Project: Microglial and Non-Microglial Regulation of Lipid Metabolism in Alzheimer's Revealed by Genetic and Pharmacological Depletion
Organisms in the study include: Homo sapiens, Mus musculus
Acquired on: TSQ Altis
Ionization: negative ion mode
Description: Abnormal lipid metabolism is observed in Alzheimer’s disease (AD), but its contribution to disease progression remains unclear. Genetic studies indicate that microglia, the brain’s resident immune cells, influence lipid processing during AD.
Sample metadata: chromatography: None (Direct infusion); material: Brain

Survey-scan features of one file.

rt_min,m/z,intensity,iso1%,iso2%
0.05,637.3,2.2e4,-,-
0.07,661.0,2.2e4,-,-
0.08,734.5,4.8e4,-,-
0.08,931.3,4.1e4,-,-
0.08,640.7,6.8e3,-,-
0.09,702.3,3.0e4,-,-
0.11,955.2,3.7e4,-,-
0.11,662.2,9.9e3,-,-
0.12,735.5,4.9e4,-,-
0.12,761.2,3.1e4,-,-
0.12,650.1,1.4e4,-,-
0.13,867.6,5.3e4,-,-
0.13,737.1,2.6e4,-,-
0.15,674.5,2.5e4,-,-
0.15,613.1,1.7e4,-,-
0.16,944.6,5.2e4,-,-
0.16,976.0,3.1e4,-,-
0.17,953.0,4.4e4,-,-
0.17,871.6,4.2e4,-,-
0.17,603.4,2.8e4,-,-
0.17,956.2,2.6e4,-,-
0.17,639.1,1.6e4,-,-
0.19,607.3,1.3e4,-,-
0.20,999.4,2.6e4,-,-
0.20,632.7,1.4e4,-,-
0.21,973.1,2.7e4,-,-
0.21,652.0,7.6e3,-,-
0.24,711.0,4.3e4,-,-
0.24,803.1,4.1e4,-,-
0.24,954.8,3.5e4,62,-
0.24,638.8,1.3e4,-,-
0.25,782.5,1.2e5,-,-
0.25,759.4,9.3e4,-,-
0.25,799.5,8.9e4,-,-
0.25,851.7,7.8e4,-,-
0.25,800.5,7.7e4,-,-
0.25,694.4,7.7e4,70,-
0.25,785.5,6.9e4,-,-
0.25,681.2,6.7e4,-,-
0.25,757.4,6.5e4,-,-
0.25,657.4,5.9e4,-,-
0.25,874.9,4.7e4,-,-
0.25,929.4,4.7e4,-,-
0.25,608.9,4.6e4,-,-
0.25,656.3,4.6e4,-,-
0.25,999.0,3.9e4,-,-
0.25,935.7,3.8e4,-,-
0.25,624.0,3.6e4,-,-
0.25,648.4,2.9e4,-,-
0.25,640.6,2.8e4,-,-
0.25,626.6,2.4e4,-,-
0.27,686.4,2.4e6,46,9
0.27,766.5,1.6e6,51,-
0.27,774.5,1.3e6,48,26
0.27,791.5,1.2e6,-,-
0.27,762.5,6.1e5,48,-
0.27,778.5,5.6e5,41,-
0.27,726.5,4.3e5,45,-
0.27,772.5,3.9e5,60,-
0.27,747.5,3.6e5,-,-
0.27,744.5,3.1e5,45,-
0.27,764.4,3.0e5,-,-
0.27,684.4,2.7e5,-,-
0.27,700.4,2.6e5,54,-
0.27,756.5,1.3e5,47,-
0.27,718.4,1.2e5,62,-
0.27,758.5,1.0e5,-,-
0.27,724.5,9.1e4,-,-
0.27,725.4,7.7e4,-,-
0.27,887.8,7.4e4,-,-
0.27,611.2,6.4e4,-,-
0.27,682.4,6.3e4,-,-
0.27,683.3,6.0e4,-,-
0.27,859.6,5.8e4,-,-
0.27,633.0,5.7e4,-,-
0.27,698.4,5.7e4,-,-
0.27,675.4,5.5e4,52,-
0.27,629.3,5.0e4,-,-
0.27,733.3,4.7e4,-,-
0.27,632.2,4.6e4,-,-
0.27,938.7,4.6e4,-,-
0.27,613.0,4.4e4,-,-
0.27,624.8,4.3e4,-,-
0.27,644.7,4.3e4,-,-
0.27,707.5,4.1e4,-,-
0.27,651.4,4.0e4,-,-
0.27,654.3,3.9e4,-,-
0.27,828.1,3.6e4,-,-
0.27,713.1,3.4e4,-,-
0.27,630.2,3.4e4,-,-
0.27,692.4,3.3e4,-,-
0.27,653.3,3.3e4,-,-
0.27,734.6,3.3e4,-,-
0.27,649.3,3.1e4,-,-
0.27,622.2,3.0e4,-,-
0.27,669.9,2.9e4,-,-
0.27,974.9,2.6e4,-,-
0.27,622.9,2.6e4,-,-
0.27,643.4,2.3e4,-,-
0.27,617.0,2.3e4,-,-
